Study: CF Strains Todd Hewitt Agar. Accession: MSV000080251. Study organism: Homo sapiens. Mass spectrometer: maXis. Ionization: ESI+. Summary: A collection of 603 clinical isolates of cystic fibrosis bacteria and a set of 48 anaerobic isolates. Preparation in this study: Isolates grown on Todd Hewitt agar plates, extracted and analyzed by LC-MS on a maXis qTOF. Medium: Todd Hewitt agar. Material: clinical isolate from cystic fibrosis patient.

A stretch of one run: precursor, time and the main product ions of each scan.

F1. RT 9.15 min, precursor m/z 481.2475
Mass = 67.0967 184.1001 205.0390 275.0876 293.0918 307.2578 351.1989 425.1871 426.1874 481.2456
Int. = 5 5 5 6 4 4 5 12 6 100

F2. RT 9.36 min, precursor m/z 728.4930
Mass = 175.1331 186.1261 203.1251 587.5316 685.4351 686.4388 687.4376 703.4613 726.5229 728.4957
Int. = 6 8 6 8 100 36 19 5 4 11

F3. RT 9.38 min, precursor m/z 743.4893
Mass = 117.0974 146.9005 195.1332 237.2307 239.2496 311.2651 551.5053 603.5350 685.4326 743.4899
Int. = 15 13 10 12 11 10 12 10 18 100

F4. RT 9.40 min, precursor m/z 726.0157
Mass = 175.1314 175.1539 186.1202 215.1475 234.1750 291.2096 551.5049 685.4325 686.4356 687.4386
Int. = 6 7 7 6 5 6 5 100 51 13

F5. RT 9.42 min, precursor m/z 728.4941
Mass = 117.0909 175.1330 186.1218 215.1385 325.2661 685.4346 686.4388 687.4417 725.5081 728.4983
Int. = 12 5 5 6 5 100 55 13 4 7

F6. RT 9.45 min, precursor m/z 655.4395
Mass = 116.0716 137.1395 157.1298 176.0606 229.2017 251.1339 273.9332 316.0809 495.8448 655.4349
Int. = 17 17 16 12 12 13 12 13 16 100

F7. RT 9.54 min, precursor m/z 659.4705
Mass = 133.0865 330.7661 363.8168 439.2056 487.9744 495.2645 496.2630 551.3271 607.3878 659.4698
Int. = 4 4 5 6 4 31 8 25 16 100

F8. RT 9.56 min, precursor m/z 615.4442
Mass = 87.0421 115.0735 126.0588 133.0796 307.1118 388.2498 557.4370 613.4188 613.4569 615.4444
Int. = 3 3 4 3 3 3 3 3 4 100

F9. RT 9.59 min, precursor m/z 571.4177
Mass = 234.9249 236.9341 283.2701 287.1482 294.2888 310.2550 483.4181 516.8269 569.5690 571.4167
Int. = 3 3 3 5 3 3 3 3 3 100

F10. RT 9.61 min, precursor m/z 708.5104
Mass = 495.2623 496.2641 497.2628 551.3304 552.3314 607.3879 608.3939 663.4530 664.4602 665.4572
Int. = 35 26 16 100 32 98 51 51 53 19

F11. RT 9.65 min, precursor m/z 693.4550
Mass = 133.0888 153.0868 190.9024 437.2164 505.3474 505.4207 607.3880 691.4451 691.5430 693.4547
Int. = 17 17 20 21 32 17 20 37 23 100

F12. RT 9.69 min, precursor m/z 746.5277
Mass = 117.0914 175.1316 186.1239 187.1297 194.9997 291.2185 325.2754 561.4742 577.5218 603.5377
Int. = 55 100 34 30 33 30 67 46 41 27

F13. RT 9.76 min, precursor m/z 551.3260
Mass = 76.0930 119.0915 123.1211 127.1459 176.0606 257.2317 287.8689 385.1851 420.2630 551.3257
Int. = 7 6 7 6 6 6 7 7 6 100

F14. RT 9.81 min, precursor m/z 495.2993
Mass = 111.0783 123.1142 147.9844 172.1468 197.0848 306.1332 308.8103 351.2771 414.0826 495.2972
Int. = 8 8 8 12 9 8 8 9 9 100

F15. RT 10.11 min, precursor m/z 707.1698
Mass = 131.0828 305.2194 356.0702 551.4920 552.3232 663.4484 705.3382 705.4460 705.5264 707.1646
Int. = 28 27 31 27 32 28 27 36 34 100

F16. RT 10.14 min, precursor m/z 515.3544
Mass = 191.0948 215.1057 239.2531 256.2622 257.2640 283.2622 352.6949 513.4089 513.4992 515.3519
Int. = 20 20 19 71 34 61 19 66 27 100

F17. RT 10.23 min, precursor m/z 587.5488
Mass = 127.1503 128.1160 133.0039 184.8821 305.2056 315.0072 485.4308 500.5656 530.7944 587.5469
Int. = 7 7 7 6 8 7 7 7 7 100

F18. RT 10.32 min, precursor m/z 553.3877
Mass = 166.0977 235.1046 297.2871 372.2140 475.2878 550.3455 550.6302 551.4026 551.6359 553.3882
Int. = 8 9 8 8 8 8 33 23 16 100

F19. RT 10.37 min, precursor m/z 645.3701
Mass = 109.1014 125.1323 155.0661 352.1135 363.1690 419.2296 557.5838 642.4584 643.4713 645.3674
Int. = 14 13 15 15 27 21 14 13 18 100

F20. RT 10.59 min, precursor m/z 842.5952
Mass = 117.0888 145.0845 186.1201 200.1213 213.7834 215.1402 291.2194 302.1967 379.2416 676.4205
Int. = 59 49 100 78 49 92 83 46 48 49

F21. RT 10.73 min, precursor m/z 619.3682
Mass = 129.8910 134.9994 176.0756 191.1475 193.0855 309.3217 314.8034 600.5481 617.4016 619.3606
Int. = 19 17 17 22 17 18 19 18 30 100

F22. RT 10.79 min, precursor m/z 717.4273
Mass = 214.1275 242.1279 431.9915 497.2791 509.1962 626.9135 669.4025 670.4125 702.4027 717.4203
Int. = 21 20 23 36 23 20 34 20 100 30

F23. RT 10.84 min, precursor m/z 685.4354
Mass = 87.0441 87.0998 204.0020 214.7564 228.9163 312.9895 555.4686 557.4476 592.3577 685.4359
Int. = 17 15 14 18 16 15 16 15 16 100

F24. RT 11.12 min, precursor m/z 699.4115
Mass = 87.0429 90.9762 158.9609 311.2886 327.3427 488.3459 511.2633 596.2650 655.4542 699.4086
Int. = 11 7 7 8 7 7 10 9 9 100

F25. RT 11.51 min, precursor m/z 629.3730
Mass = 135.0015 157.0850 162.0493 173.1738 226.9532 418.0736 423.8817 429.7753 458.1963 629.3745
Int. = 6 3 4 3 3 4 3 3 3 100

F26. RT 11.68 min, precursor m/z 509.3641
Mass = 135.0010 150.9843 176.0661 198.9572 256.2676 275.1264 283.2601 287.1750 469.3788 509.3614
Int. = 17 16 18 17 23 15 28 25 17 100

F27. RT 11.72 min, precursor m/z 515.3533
Mass = 86.1007 176.0656 188.2149 228.2337 257.2622 259.9425 387.2987 473.3920 513.2961 515.3523
Int. = 11 20 13 18 22 13 12 12 14 100

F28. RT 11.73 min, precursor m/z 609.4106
Mass = 117.0912 203.1281 214.1418 261.1644 270.9813 281.3062 309.3701 346.8951 416.9848 565.6339
Int. = 100 52 60 53 83 47 50 50 55 50

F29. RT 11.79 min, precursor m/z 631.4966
Mass = 226.9529 418.2473 474.3116 474.3788 475.3130 530.3769 531.3788 585.5380 586.4360 587.4420
Int. = 16 19 100 35 30 65 38 17 82 23

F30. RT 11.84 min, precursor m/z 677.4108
Mass = 119.0939 131.0331 135.0064 147.0481 165.0877 286.8315 475.3209 475.4018 482.5368 677.4081
Int. = 14 18 15 14 13 13 15 14 14 100

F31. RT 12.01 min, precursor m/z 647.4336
Mass = 70.9966 134.9995 156.9807 158.9646 176.0623 264.1846 608.4219 609.4905 645.5743 647.4361
Int. = 16 29 17 17 26 16 100 17 29 40

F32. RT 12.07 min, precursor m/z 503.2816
Mass = 139.0713 185.8196 198.0153 216.9199 255.9068 266.2620 299.1134 457.2685 458.2775 503.2803
Int. = 12 12 14 12 12 13 12 19 21 100

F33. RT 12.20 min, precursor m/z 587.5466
Mass = 90.9779 131.1646 177.0718 184.9803 242.9319 275.8705 284.9547 314.8713 315.0037 587.5458
Int. = 17 8 8 9 10 8 10 9 11 100

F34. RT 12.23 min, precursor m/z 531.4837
Mass = 90.9789 132.9842 135.0042 162.0490 264.9071 301.9660 328.1094 451.3858 529.4125 531.4819
Int. = 14 12 41 12 15 15 14 13 18 100

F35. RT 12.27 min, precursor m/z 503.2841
Mass = 135.0019 162.0471 185.9011 254.2529 295.1013 394.8583 412.2851 437.1905 457.2798 503.2845
Int. = 18 15 15 13 13 14 14 19 39 100

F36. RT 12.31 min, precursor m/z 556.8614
Mass = 135.0068 158.9643 176.0649 216.9207 226.9505 298.0285 353.8012 356.0745 362.9243 554.3864
Int. = 49 48 63 48 100 41 43 43 57 43

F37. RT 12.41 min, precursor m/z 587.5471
Mass = 90.9767 130.1583 132.9868 162.0418 176.0663 244.9788 260.9853 417.3586 443.2398 587.5512
Int. = 14 13 15 14 13 13 15 13 13 100

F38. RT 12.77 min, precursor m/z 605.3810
Mass = 255.1600 473.3195 494.7914 537.3954 538.4032 541.5515 564.9669 602.5699 603.2532 603.4008
Int. = 14 11 8 100 37 8 9 8 9 44

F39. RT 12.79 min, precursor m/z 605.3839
Mass = 87.0459 160.0866 232.0032 379.2159 536.9959 537.3925 538.3978 539.3947 602.4536 603.4135
Int. = 17 19 18 14 15 100 27 15 14 88

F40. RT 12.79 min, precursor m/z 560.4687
Mass = 122.0778 172.0350 312.1632 345.2089 379.2004 508.4873 515.3085 516.3738 528.9235 557.4567
Int. = 91 88 95 81 84 93 95 100 81 95

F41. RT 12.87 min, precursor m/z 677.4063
Mass = 256.2310 261.1677 275.1020 310.3422 355.1814 537.3918 538.3969 539.3979 624.6434 677.4032
Int. = 10 12 12 10 12 31 26 17 10 100

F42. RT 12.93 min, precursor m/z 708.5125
Mass = 495.2642 496.2658 551.3279 552.3326 607.3916 608.3950 609.4062 663.4523 664.4621 665.4663
Int. = 40 49 100 23 93 51 19 96 67 43

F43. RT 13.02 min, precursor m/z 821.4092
Mass = 90.9785 156.1356 157.1746 158.1900 533.3210 685.4341 686.4373 687.4385 726.4546 741.5047
Int. = 7 15 7 10 7 100 68 16 8 8

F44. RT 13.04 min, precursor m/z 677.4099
Mass = 439.2036 495.2652 496.2723 551.3298 552.3342 607.3917 608.3950 663.4526 664.4565 677.4078
Int. = 9 59 16 86 13 100 16 49 16 9
